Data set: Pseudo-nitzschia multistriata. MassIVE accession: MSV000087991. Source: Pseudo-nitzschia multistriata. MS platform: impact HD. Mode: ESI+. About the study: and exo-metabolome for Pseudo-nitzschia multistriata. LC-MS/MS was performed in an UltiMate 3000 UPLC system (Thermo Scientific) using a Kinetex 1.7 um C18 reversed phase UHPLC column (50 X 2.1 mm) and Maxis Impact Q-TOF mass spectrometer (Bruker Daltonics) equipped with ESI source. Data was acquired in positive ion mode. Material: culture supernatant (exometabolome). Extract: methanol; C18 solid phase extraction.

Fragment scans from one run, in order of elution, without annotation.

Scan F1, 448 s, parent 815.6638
123.0032 / 15
137.0195 / 10
153.1080 / 10
155.1222 / 9
181.0564 / 13
195.0722 / 13
267.0981 / 17
269.1254 / 9
369.1793 / 9
385.1714 / 9
387.1850 / 11
428.2236 / 9
813.7167 / 13
815.6636 / 999

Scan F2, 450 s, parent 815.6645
123.0027 / 5
150.0588 / 6
153.1077 / 14
181.0560 / 7
209.0509 / 8
239.0648 / 5
253.0869 / 8
311.1313 / 8
367.1576 / 9
371.1501 / 6
415.1842 / 7
455.2215 / 8
813.6443 / 6
815.6645 / 999

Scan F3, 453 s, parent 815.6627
815.5047 / 8
815.6627 / 999

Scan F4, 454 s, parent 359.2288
87.0010 / 37
87.9753 / 53
97.0236 / 36
111.0064 / 37
115.0367 / 59
123.0069 / 40
171.0710 / 39
209.0530 / 37
251.0670 / 34
313.1821 / 36
357.1382 / 35
357.1927 / 45
357.2494 / 42
359.2291 / 999

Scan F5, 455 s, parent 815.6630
815.6637 / 999

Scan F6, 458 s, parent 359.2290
197.0528 / 37
209.0501 / 35
251.1060 / 38
357.1415 / 60
357.2496 / 75
359.2286 / 999

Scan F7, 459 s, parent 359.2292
87.9757 / 46
197.0555 / 35
316.9128 / 36
357.1367 / 55
359.2293 / 999

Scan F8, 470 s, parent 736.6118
193.0579 / 42
197.0487 / 38
209.0542 / 35
236.1257 / 94
253.1224 / 35
329.1402 / 42
474.3739 / 378
475.3738 / 87
480.3607 / 51
498.3784 / 137
499.3809 / 64
551.3331 / 36
733.5580 / 62
736.6130 / 999

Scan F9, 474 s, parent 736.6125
137.0213 / 53
181.0559 / 40
197.0540 / 62
236.1282 / 103
341.1430 / 46
456.3570 / 53
474.3747 / 439
475.3802 / 143
476.3815 / 42
480.3665 / 42
498.3734 / 138
499.3760 / 70
733.5537 / 40
736.6124 / 999

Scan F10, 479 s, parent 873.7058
123.0042 / 19
137.0230 / 27
181.0551 / 13
207.1004 / 23
265.1215 / 25
345.1405 / 18
383.1953 / 13
411.1882 / 15
413.1710 / 18
425.2080 / 21
443.2191 / 16
497.2275 / 14
870.4932 / 19
873.7064 / 999

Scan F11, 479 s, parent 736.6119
123.0021 / 64
193.0557 / 37
236.1279 / 118
237.1294 / 40
307.1412 / 40
323.1310 / 37
329.1460 / 39
474.3741 / 355
475.3778 / 130
481.3702 / 42
498.3740 / 182
500.3849 / 44
733.5615 / 75
736.6086 / 999

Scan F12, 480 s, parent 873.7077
137.0234 / 14
195.0718 / 9
205.0616 / 9
209.0527 / 12
215.0627 / 9
309.1190 / 13
353.1798 / 10
437.2069 / 17
439.2225 / 10
451.2182 / 9
495.2552 / 10
871.5012 / 11
871.6479 / 9
873.7073 / 999

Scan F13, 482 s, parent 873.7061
123.0035 / 10
153.0193 / 8
181.0543 / 7
195.0715 / 16
211.0698 / 9
215.0655 / 8
223.0683 / 9
253.1176 / 9
295.1330 / 13
355.1647 / 8
415.1878 / 7
499.2493 / 10
519.2669 / 7
873.7064 / 999

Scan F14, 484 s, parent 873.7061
123.0012 / 8
213.0867 / 5
251.1020 / 8
267.0980 / 5
283.0937 / 5
383.1576 / 5
459.2096 / 9
477.2309 / 7
870.4890 / 5
871.6168 / 6
873.7069 / 999

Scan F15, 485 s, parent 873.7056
197.0522 / 6
209.0541 / 11
253.0817 / 5
271.0993 / 6
381.1734 / 6
425.2139 / 8
501.2656 / 6
870.4776 / 10
871.4732 / 8
873.7065 / 999

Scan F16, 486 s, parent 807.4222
111.0782 / 15
123.0059 / 19
219.0640 / 31
441.1310 / 15
442.1322 / 19
443.1396 / 43
631.3132 / 50
632.3101 / 31
633.3085 / 16
719.3704 / 183
720.3687 / 107
721.3674 / 83
722.3685 / 33
807.4225 / 999

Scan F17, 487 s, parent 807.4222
163.0476 / 28
211.0675 / 16
219.0610 / 26
442.1343 / 24
443.1359 / 56
631.3114 / 80
632.3097 / 25
633.3300 / 18
719.3685 / 235
720.3745 / 132
721.3708 / 74
722.3683 / 42
805.5906 / 20
807.4217 / 999

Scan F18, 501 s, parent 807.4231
123.0063 / 15
197.0565 / 28
212.0730 / 13
219.0688 / 22
323.1279 / 14
329.1454 / 27
343.1577 / 13
369.1723 / 13
385.1772 / 13
443.1347 / 24
719.3699 / 152
720.3651 / 120
721.3640 / 34
807.4227 / 999

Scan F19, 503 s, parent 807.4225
137.0228 / 39
144.0132 / 53
165.0581 / 38
195.0726 / 50
209.0521 / 68
255.0933 / 37
293.1531 / 47
307.1716 / 42
409.2477 / 47
443.1351 / 38
719.3665 / 228
720.3747 / 98
721.3754 / 74
807.4243 / 999

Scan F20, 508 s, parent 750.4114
709.3834 / 999
710.3871 / 463
711.3836 / 431
712.3862 / 135
750.4127 / 65

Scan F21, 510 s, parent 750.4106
709.3828 / 999
710.3862 / 440
711.3831 / 501
712.3860 / 160
750.4086 / 50

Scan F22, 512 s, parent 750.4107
709.3834 / 999
710.3864 / 453
711.3835 / 488
712.3862 / 174
750.4099 / 50

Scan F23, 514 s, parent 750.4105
709.3829 / 999
710.3860 / 452
711.3823 / 484
712.3853 / 160
750.4103 / 45

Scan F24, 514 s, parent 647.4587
147.0798 / 56
195.0749 / 52
309.1196 / 39
337.1559 / 45
341.1436 / 44
347.1667 / 202
348.1639 / 55
385.2103 / 51
441.2844 / 185
442.2868 / 77
591.3940 / 46
645.3442 / 45
645.5084 / 60
647.4602 / 999

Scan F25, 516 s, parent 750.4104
709.3829 / 999
710.3863 / 429
711.3822 / 492
712.3854 / 164
750.4110 / 55

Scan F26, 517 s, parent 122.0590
79.0077 / 143
81.0250 / 31
92.0073 / 26
93.0145 / 33
95.0064 / 41
105.0037 / 98
106.0250 / 142
107.0320 / 183
120.0424 / 98
122.0586 / 999

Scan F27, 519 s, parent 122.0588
76.9907 / 42
79.0082 / 175
81.0239 / 86
94.0224 / 31
95.0069 / 45
105.0030 / 61
106.0248 / 240
107.0344 / 139
108.0342 / 26
120.0439 / 175
122.0588 / 999

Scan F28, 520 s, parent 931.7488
267.1074 / 20
840.4539 / 11
931.7534 / 999

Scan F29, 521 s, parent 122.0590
64.9899 / 28
76.9904 / 25
79.0077 / 94
80.0109 / 26
83.0151 / 39
92.0062 / 24
95.0085 / 86
105.0056 / 26
106.0246 / 242
107.0326 / 242
108.0363 / 46
120.0430 / 62
122.0588 / 999

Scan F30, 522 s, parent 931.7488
123.0070 / 13
309.1126 / 11
441.2520 / 10
497.1780 / 11
565.1257 / 37
566.1341 / 17
623.0716 / 11
931.7481 / 999

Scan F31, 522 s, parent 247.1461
80.9019 / 46
107.0202 / 145
124.0492 / 999
125.0521 / 47
148.0532 / 260
164.8897 / 82
165.0840 / 141
166.0824 / 49

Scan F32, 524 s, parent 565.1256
104.9530 / 13
123.0044 / 14
164.8885 / 10
186.9679 / 42
258.9822 / 21
267.2488 / 13
268.9810 / 19
422.9354 / 10
436.9626 / 89
437.9674 / 37
438.9597 / 10
450.9799 / 15
563.1069 / 41
565.1252 / 999

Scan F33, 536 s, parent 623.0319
331.9377 / 117
349.9548 / 47
351.9448 / 94
353.9401 / 51
393.9616 / 186
413.9686 / 130
415.9601 / 87
455.9831 / 166
475.9866 / 254
477.9849 / 361
540.0037 / 999
541.0059 / 92
558.0144 / 323
623.0306 / 908

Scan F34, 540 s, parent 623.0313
289.9276 / 66
331.9402 / 130
351.9475 / 84
393.9596 / 191
413.9677 / 113
415.9636 / 109
455.9824 / 184
475.9864 / 198
477.9838 / 322
540.0029 / 960
541.0051 / 110
558.0149 / 304
559.0174 / 56
623.0317 / 999

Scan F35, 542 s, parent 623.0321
289.9258 / 52
331.9402 / 88
351.9475 / 82
393.9612 / 176
413.9682 / 102
415.9637 / 109
455.9807 / 124
457.9764 / 47
475.9891 / 169
477.9836 / 323
540.0029 / 851
541.0068 / 99
558.0145 / 295
623.0317 / 999

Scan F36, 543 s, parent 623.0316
289.9261 / 61
331.9385 / 102
351.9460 / 90
393.9608 / 213
413.9680 / 104
415.9637 / 99
455.9813 / 197
475.9883 / 209
477.9831 / 348
540.0029 / 896
541.0062 / 102
558.0142 / 326
559.0178 / 53
623.0321 / 999

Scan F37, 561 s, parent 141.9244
60.9367 / 92
72.8871 / 48
80.0036 / 51
98.9832 / 69
111.9810 / 310
112.9901 / 999
125.9998 / 220
134.9623 / 56

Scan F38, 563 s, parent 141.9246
70.9471 / 51
72.8879 / 64
96.9677 / 96
111.9817 / 295
112.9900 / 999
119.9868 / 61
125.9999 / 296
136.9180 / 49

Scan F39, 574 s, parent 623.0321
289.9256 / 55
331.9407 / 114
351.9474 / 76
393.9605 / 195
413.9683 / 126
415.9657 / 140
455.9810 / 188
457.9765 / 55
475.9892 / 206
477.9832 / 365
540.0033 / 911
541.0048 / 121
558.0143 / 306
623.0319 / 999

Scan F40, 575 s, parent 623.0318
289.9257 / 52
331.9406 / 100
351.9481 / 73
393.9608 / 206
413.9680 / 129
415.9648 / 123
455.9812 / 176
457.9767 / 51
475.9878 / 190
477.9835 / 357
540.0029 / 868
541.0054 / 124
558.0140 / 293
623.0325 / 999

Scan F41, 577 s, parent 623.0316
331.9402 / 91
351.9471 / 74
353.9432 / 54
393.9606 / 193
413.9682 / 126
415.9627 / 120
455.9811 / 164
457.9780 / 59
475.9872 / 226
477.9842 / 316
540.0031 / 874
541.0056 / 104
558.0143 / 284
623.0319 / 999

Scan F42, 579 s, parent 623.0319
289.9261 / 57
331.9404 / 79
351.9485 / 64
393.9610 / 176
413.9674 / 125
415.9637 / 103
455.9806 / 161
457.9767 / 61
475.9871 / 202
477.9835 / 312
540.0024 / 880
541.0043 / 99
558.0140 / 318
623.0316 / 999

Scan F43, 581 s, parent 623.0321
289.9263 / 54
331.9401 / 88
351.9491 / 62
393.9610 / 187
413.9685 / 96
415.9640 / 111
455.9806 / 148
457.9771 / 47
475.9883 / 209
477.9839 / 316
540.0028 / 814
541.0065 / 102
558.0139 / 286
623.0319 / 999

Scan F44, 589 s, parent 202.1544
72.8885 / 183
90.9049 / 142
102.0502 / 999
113.9240 / 241
118.9038 / 314
121.9299 / 250
131.9395 / 229
136.9185 / 343
148.9439 / 204
150.9342 / 313
154.9313 / 149
159.9379 / 158
176.9534 / 321
194.9652 / 262

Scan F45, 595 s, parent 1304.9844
683.9689 / 40
685.9388 / 42
701.9628 / 999
702.9714 / 77
703.9595 / 230
704.9639 / 54
724.9774 / 139
1304.9791 / 110

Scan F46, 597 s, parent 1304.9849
683.9413 / 54
685.9417 / 70
701.9622 / 999
702.9648 / 127
703.9601 / 494
704.9697 / 49
711.9643 / 82
713.9577 / 76
724.9786 / 176
726.9739 / 49
1304.9774 / 138

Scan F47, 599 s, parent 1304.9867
683.9506 / 58
701.9627 / 999
702.9698 / 136
703.9598 / 569
704.9607 / 98
711.9609 / 113
713.9730 / 65
724.9777 / 94
726.9767 / 78
727.9826 / 55
1304.9861 / 136

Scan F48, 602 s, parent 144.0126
111.9816 / 245
112.9895 / 999
113.9917 / 80
125.9993 / 186
138.9823 / 47
144.0130 / 318
